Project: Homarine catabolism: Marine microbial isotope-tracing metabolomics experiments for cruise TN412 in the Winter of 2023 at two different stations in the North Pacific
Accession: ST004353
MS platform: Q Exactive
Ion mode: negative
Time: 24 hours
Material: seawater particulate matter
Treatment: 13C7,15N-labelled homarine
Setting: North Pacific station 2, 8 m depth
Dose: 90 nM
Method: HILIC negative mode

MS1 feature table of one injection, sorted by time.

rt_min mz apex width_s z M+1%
0.24 213.089 1.5e5 12 - -
0.24 162.078 1.0e5 10 - -
0.25 621.816 3.6e5 13 - -
0.25 547.829 2.6e5 23 - -
0.25 508.837 2.6e5 25 - -
0.25 758.752 2.3e5 27 - -
0.25 897.705 2.1e5 21 - -
0.25 84.027 1.9e5 11 - -
0.25 226.054 1.3e5 20 - -
0.25 166.062 1.0e5 9 - -
0.27 61.000 4.7e5 17 - -
0.27 590.815 4.6e5 20 - -
0.27 420.864 2.7e5 20 - -
0.27 164.964 2.3e5 28 - -
0.27 124.001 2.1e5 23 - -
0.29 507.836 3.9e5 33 - -
0.29 674.798 3.0e5 11 - -
0.29 769.771 1.9e5 29 - -
0.29 269.928 1.8e5 17 - -
0.29 61.998 1.5e5 12 - -
0.30 643.797 4.1e5 17 - -
0.30 336.889 1.9e5 7 - -
0.30 165.077 1.9e5 11 - -
0.30 84.044 1.7e5 30 - -
0.30 614.301 1.4e5 6 - -
0.30 101.988 1.0e5 28 - -
0.32 87.008 1.3e5 21 - -
0.32 92.049 1.1e5 6 - -
0.33 694.807 1.4e5 11 - -
0.34 295.405 4.4e5 34 - -
0.34 792.743 1.8e5 7 - -
0.34 462.868 1.4e5 8 - -
0.36 230.936 4.2e5 38 - -
0.38 684.108 1.9e5 23 - -
0.38 711.434 1.7e5 5 - -
0.38 117.928 7.6e4 6 - -
0.39 789.739 2.1e5 10 - -
0.39 123.970 1.8e5 26 - -
0.39 704.106 1.8e5 6 - -
0.41 81.990 1.0e5 6 - -
0.42 255.233 5.5e5 399 - -
0.42 652.817 9.9e4 8 - -
0.44 61.017 2.8e5 6 - -
0.46 315.402 1.5e5 17 - -
0.46 548.820 1.2e5 18 - -
0.46 124.971 1.1e5 45 - -
0.47 454.853 1.1e5 11 - -
0.49 148.062 1.1e5 9 - -
0.49 167.960 8.6e4 37 - -
0.50 123.067 1.1e5 11 - -
0.52 159.067 4.9e5 20 - -
0.52 185.975 1.9e5 35 - -
0.52 213.089 1.6e5 23 - -
0.52 142.040 1.6e5 6 - -
0.52 115.029 1.2e5 35 - -
0.52 93.045 1.1e5 32 - -
0.54 108.056 4.0e5 8 - -
0.54 202.073 1.9e5 9 - -
0.54 61.998 1.7e5 18 - -
0.54 80.916 1.4e5 13 - -
0.54 134.059 1.0e5 13 - -
0.54 123.018 9.8e4 11 - -
0.54 125.071 9.6e4 9 - -
0.54 402.372 8.8e4 10 - -
0.54 110.024 6.9e4 7 - -
0.55 515.832 1.8e5 27 - -
0.58 61.017 4.4e5 13 - -
0.58 145.978 8.4e4 20 - -
0.58 102.989 5.9e4 9 - -
0.59 157.123 1.1e5 9 - -
0.61 84.027 1.5e5 15 - -
0.61 92.049 1.3e5 30 - -
0.61 93.019 8.4e4 8 - -
0.61 235.121 7.7e4 11 - -
0.61 167.057 6.5e4 13 - -
0.63 123.018 9.1e4 5 - -
0.64 61.036 1.2e5 15 - -
0.64 72.992 9.4e4 45 - -
0.64 141.000 8.1e4 11 - -
0.66 269.928 1.3e5 26 - -
0.66 61.027 1.2e5 42 - -
0.66 239.105 9.3e4 47 - -
0.67 225.089 1.7e5 14 - -
0.67 838.057 1.2e5 13 - -
0.67 283.907 1.1e5 13 - -
0.67 117.091 8.4e4 42 - -
0.69 845.223 8.8e4 8 - -
0.69 754.418 8.1e4 4 - -
0.71 246.930 9.3e4 31 - -
0.71 206.046 5.7e4 8 - -
0.72 148.062 1.8e5 27 - -
0.72 122.071 1.7e5 16 - -
0.72 174.067 1.6e5 18 - -
0.72 152.046 1.5e5 31 - -
0.72 149.082 1.2e5 16 - -
0.72 112.051 1.2e5 11 - -
0.72 139.050 1.2e5 23 - -
0.72 112.039 1.1e5 14 - -
0.72 123.019 1.1e5 12 - -
0.72 159.030 1.1e5 20 - -
0.72 146.054 1.1e5 21 - -
0.72 147.056 1.1e5 8 - -
0.72 187.073 1.1e5 13 - -
0.72 179.057 7.9e4 8 - -
0.74 61.001 5.4e5 52 - -
0.74 780.757 1.1e5 8 - -
0.74 116.034 7.0e4 5 - -
0.74 96.044 6.3e4 25 - -
0.75 527.331 1.5e5 5 - -
0.75 100.003 7.2e4 19 - -
0.77 134.071 3.2e5 52 - -
0.77 61.001 2.8e5 8 - -
0.77 127.050 1.5e5 36 - -
0.77 143.035 1.1e5 18 - -
0.77 125.071 1.1e5 13 - -
0.77 237.089 9.8e4 12 - -
0.77 218.105 7.6e4 8 - -
0.78 284.268 1.1e5 65 - -
0.78 87.019 7.4e4 7 - -
0.78 139.937 5.0e4 5 - -
0.80 140.046 1.1e5 28 - -
0.80 154.087 8.4e4 9 - -
0.81 61.998 1.6e5 7 - -
0.81 119.035 1.3e5 19 - -
0.81 204.089 1.0e5 42 - -
0.81 169.051 8.8e4 23 - -
0.81 176.057 8.2e4 19 - -
0.81 128.034 5.0e4 7 - -
0.83 102.989 6.5e4 6 - -
0.84 61.115 2.3e5 18 - -
0.84 633.796 1.1e5 10 - -
0.86 76.003 1.7e5 10 - -
0.86 94.029 1.5e5 43 - -
0.86 158.072 1.2e5 21 - -
0.86 146.046 1.1e5 14 - -
0.86 80.916 8.5e4 8 - -
0.86 71.013 7.1e4 20 - -
0.86 132.019 6.3e4 6 - -
0.88 108.056 3.1e5 5 - -
0.88 79.029 1.8e5 14 - -
0.88 214.080 1.3e5 32 - -
0.88 201.078 1.2e5 19 - -
0.88 110.024 9.4e4 23 - -
0.88 101.988 8.0e4 6 - -
0.88 149.082 7.9e4 5 - -
0.89 166.062 1.3e5 18 - -
0.89 203.093 9.5e4 13 - -
0.89 68.024 8.4e4 12 - -
0.89 201.089 7.6e4 12 - -
0.91 107.024 5.2e5 53 - -
0.91 61.004 1.5e5 14 - -
0.91 155.036 1.0e5 19 - -
0.91 239.140 6.0e4 8 - -
0.92 93.028 6.8e4 19 - -
0.92 122.054 5.3e4 8 - -
0.94 61.002 2.3e5 6 - -
0.96 250.920 1.1e5 9 - -
0.96 495.837 9.9e4 5 - -
0.96 420.865 8.8e4 19 - -
0.96 772.247 7.4e4 9 - -
0.96 137.071 5.7e4 9 - -
0.97 213.089 2.2e5 9 - -
0.97 176.082 9.4e4 17 - -
0.99 218.105 6.6e4 6 - -
0.99 100.003 5.8e4 17 - -
1.00 147.056 7.4e4 9 - -
1.00 131.043 7.4e4 28 - -
1.00 83.043 6.5e4 11 - -
1.00 749.761 6.4e4 5 - -
1.03 61.017 4.4e5 5 - -
1.03 215.009 7.2e4 30 - -
1.03 237.932 5.0e4 9 - -
1.03 74.993 4.9e4 6 - -
1.05 389.872 1.3e5 5 - -
1.05 767.414 7.2e4 4 - -
1.06 255.100 7.8e4 12 - -
1.06 103.027 5.4e4 12 - -
1.09 61.998 1.3e5 202 - -
1.09 237.089 7.3e4 9 - -
1.11 377.983 6.6e4 10 - -
1.11 151.050 5.0e4 9 - -
1.13 235.121 7.2e4 25 - -
1.13 200.057 5.9e4 13 - -
1.16 172.051 6.2e4 8 - -
1.17 243.100 9.7e4 46 - -
1.17 189.089 7.2e4 13 - -
1.17 178.062 6.3e4 16 - -
1.17 177.041 6.1e4 6 - -
1.17 122.054 5.7e4 21 - -
1.19 121.059 8.5e4 31 - -
1.19 215.093 4.7e4 7 - -
1.20 98.035 1.6e5 8 - -
1.20 196.062 1.4e5 10 - -
1.20 102.055 1.2e5 112 - -
1.20 123.019 1.1e5 13 - -
1.20 211.073 9.4e4 16 - -
1.20 137.071 9.2e4 5 - -
1.20 172.070 8.3e4 5 - -
1.20 191.057 7.7e4 7 - -
1.20 199.062 7.7e4 11 - -
1.20 877.708 7.5e4 14 - -
1.20 178.073 6.3e4 5 - -
1.20 87.008 6.0e4 10 - -
1.22 614.802 6.1e4 10 - -
1.22 547.828 5.5e4 20 - -
1.22 218.105 5.0e4 6 - -
1.22 187.098 4.8e4 8 - -
1.23 100.039 1.4e5 18 - -
1.23 138.019 9.5e4 20 - -
1.25 633.295 8.2e4 7 - -
1.25 101.035 5.0e4 20 - -
1.26 719.765 7.7e4 7 - -
1.28 61.036 1.0e5 47 - -
1.28 74.993 8.3e4 34 - -
1.28 63.999 7.1e4 13 - -
1.28 93.020 6.4e4 12 - -
1.29 560.817 8.7e4 14 - -
1.29 140.965 6.7e4 15 - -
1.29 312.904 6.7e4 11 - -
1.31 298.943 2.2e5 6 - -
1.32 176.057 9.0e4 26 - -
1.32 61.027 8.6e4 35 - -
1.32 109.941 6.2e4 12 - -
1.32 164.065 6.1e4 16 - -
1.32 223.074 5.9e4 10 - -
1.35 351.045 1.5e5 9 - -
1.35 191.057 7.2e4 7 - -
1.35 89.023 6.3e4 30 - -
1.35 257.116 6.1e4 13 - -
1.35 124.059 5.4e4 17 - -
1.37 140.046 1.2e5 25 - -
1.37 139.050 1.2e5 16 - -
1.37 112.051 1.0e5 20 - -
1.37 134.059 9.6e4 14 - -
1.37 146.046 8.5e4 16 - -
1.37 179.057 6.0e4 10 - -
1.38 214.079 1.1e5 17 - -
1.38 224.094 6.6e4 6 - -
1.38 227.026 5.6e4 7 - -
1.40 301.048 1.4e5 7 - -
1.40 227.202 7.7e4 17 - -
1.40 119.043 5.2e4 17 - -
1.41 144.056 3.7e5 56 - -
1.41 146.054 1.1e5 18 - -
1.41 137.071 9.7e4 10 - -
1.41 227.105 9.3e4 12 - -
1.41 99.055 9.0e4 27 - -
1.41 119.048 8.7e4 42 - -
1.41 225.186 8.6e4 11 - -
1.41 159.031 8.5e4 23 - -
1.41 96.044 8.3e4 30 - -
1.41 152.082 8.1e4 11 - -
1.41 179.093 7.6e4 11 - -
1.41 66.017 7.6e4 15 - -
1.41 93.028 6.5e4 20 - -
1.41 135.038 6.5e4 10 - -
1.41 139.061 6.3e4 9 - -
1.41 147.056 6.2e4 12 - -
1.41 96.019 6.0e4 10 - -
1.41 172.070 5.6e4 11 - -
1.41 80.024 5.4e4 9 - -
1.41 176.093 5.2e4 16 - -
1.41 165.041 5.1e4 10 - -
1.41 103.029 4.9e4 11 - -
1.45 293.176 5.2e5 12 1 21
1.45 633.295 6.1e4 10 - -
1.46 247.170 2.5e5 11 - -
1.46 237.036 1.6e5 6 - -
1.46 73.016 1.2e5 35 - -
1.46 221.154 6.5e4 9 - -
1.46 116.034 6.3e4 18 - -
1.46 61.037 5.9e4 11 - -
1.46 269.212 5.7e4 12 - -
1.46 132.019 5.2e4 18 - -
1.48 136.051 5.4e5 4 - -
1.48 96.008 1.3e5 21 - -
1.48 109.051 9.5e4 16 - -
1.48 666.281 7.7e4 21 - -
1.48 85.003 7.3e4 27 - -
1.48 356.885 7.1e4 25 - -
1.48 126.030 6.7e4 10 - -
1.48 272.019 6.5e4 16 - -
1.48 87.008 6.2e4 14 - -
1.48 215.009 6.0e4 14 - -
1.49 199.170 3.1e5 11 1 21
1.49 94.040 1.8e5 16 - -
1.49 309.171 1.2e5 10 - -
1.49 333.207 1.2e5 12 - -
1.49 83.043 9.0e4 24 - -
1.49 146.965 8.4e4 14 - -
1.49 149.054 7.8e4 7 - -
1.49 155.036 6.0e4 4 - -
1.49 252.101 5.1e4 14 - -
1.49 134.054 5.0e4 19 - -
1.51 214.080 1.4e5 30 - -
1.51 237.089 9.6e4 20 - -
1.51 78.918 8.9e4 34 - -
1.51 132.039 7.3e4 18 - -
1.51 185.046 5.8e4 9 - -
1.51 157.011 5.0e4 8 - -
1.51 170.047 4.9e4 17 - -
1.52 110.043 1.7e5 72 - -
1.52 213.089 1.2e5 31 - -
1.52 151.051 7.3e4 42 - -
1.52 177.041 5.3e4 13 - -
1.52 217.084 4.9e4 8 - -
1.54 200.057 9.5e4 20 - -
1.54 185.154 7.6e4 11 - -
1.54 263.166 7.4e4 9 - -
1.54 205.073 7.4e4 5 - -
1.54 124.971 7.4e4 21 - -
1.54 300.980 6.8e4 6 - -
1.54 172.142 6.4e4 6 - -
1.54 331.192 6.3e4 13 - -
1.54 179.057 5.0e4 4 - -
1.54 191.057 5.0e4 5 - -
1.54 175.098 4.8e4 6 - -
1.55 162.982 2.5e5 5 - -
1.55 201.089 8.1e4 29 - -
1.55 72.992 7.9e4 15 - -
1.57 118.992 1.9e5 6 - -
1.57 71.013 5.9e4 11 - -
1.57 462.849 5.5e4 7 - -
1.58 171.138 4.2e5 9 - -
1.58 590.815 8.8e4 21 - -
1.58 211.912 5.1e4 5 - -
1.60 844.723 7.5e4 12 - -
1.61 209.095 5.3e5 7 1 13
1.61 173.118 1.3e5 6 - -
1.61 283.192 5.8e4 6 - -
1.61 349.203 5.1e4 10 - -
1.61 246.898 4.6e4 11 - -
1.64 92.026 4.8e4 13 - -
1.66 313.145 6.5e4 7 - -
1.67 61.017 4.0e5 5 - -
1.67 114.019 2.5e5 14 - -
1.67 213.089 1.7e5 14 - -
1.67 133.059 1.6e5 18 - -
1.67 174.067 1.4e5 9 - -
1.67 123.019 1.1e5 7 - -
1.67 63.999 7.9e4 33 - -
1.67 178.062 7.7e4 18 - -
1.67 131.043 7.4e4 34 - -
1.67 199.098 6.4e4 11 - -
1.67 149.054 6.0e4 11 - -
1.67 199.062 5.6e4 4 - -
1.67 257.116 5.0e4 7 - -
1.67 205.073 4.7e4 13 - -
1.69 135.067 3.1e5 28 - -
1.69 107.037 1.7e5 15 - -
1.69 389.872 9.2e4 16 - -
1.69 115.050 8.2e4 30 - -
1.69 199.134 6.7e4 6 - -
1.69 103.027 5.2e4 7 - -
1.69 227.017 5.0e4 15 - -
1.70 69.008 4.7e5 9 - -
1.70 108.056 4.0e5 10 - -
1.70 111.019 3.2e5 7 - -
1.70 177.091 2.5e5 8 - -
1.70 84.019 2.2e5 4 - -
1.70 98.035 2.0e5 12 - -
1.70 152.046 1.7e5 14 - -
1.70 112.051 1.7e5 4 - -
1.70 138.030 1.6e5 11 - -
1.70 72.992 1.3e5 4 - -
1.70 97.003 1.1e5 4 - -
1.70 110.024 9.4e4 14 - -
1.70 126.030 9.2e4 12 - -
1.70 68.024 9.2e4 15 - -
1.70 193.073 8.2e4 36 - -
1.70 100.003 7.8e4 36 - -
1.70 139.062 7.8e4 9 - -
1.70 87.008 7.7e4 11 - -
1.70 101.035 7.1e4 26 - -
1.70 123.030 6.9e4 7 - -
1.70 165.041 6.9e4 16 - -
1.70 124.059 5.6e4 23 - -
1.70 93.020 5.6e4 22 - -
1.70 151.070 5.5e4 10 - -
1.70 158.035 5.0e4 10 - -
1.70 172.070 4.8e4 14 - -
1.72 153.091 5.7e4 7 - -
1.72 351.218 5.3e4 9 - -
1.72 802.743 4.9e4 6 - -
1.73 76.987 5.4e5 7 - -
1.73 73.016 1.2e5 6 - -
1.73 108.045 7.1e4 14 - -
1.73 131.060 6.4e4 11 - -
1.73 163.076 6.0e4 7 - -
1.75 300.980 8.1e4 11 - -
1.75 250.921 5.0e4 8 - -
1.76 319.140 2.9e5 8 1 20
1.76 61.003 1.1e5 18 - -
1.76 109.941 6.0e4 9 - -
1.76 159.102 6.0e4 6 - -
1.76 173.022 5.0e4 4 - -
1.78 155.036 8.9e4 14 - -
1.80 61.017 3.7e5 6 - -
1.80 179.034 7.6e4 8 - -
1.80 216.966 7.1e4 4 - -
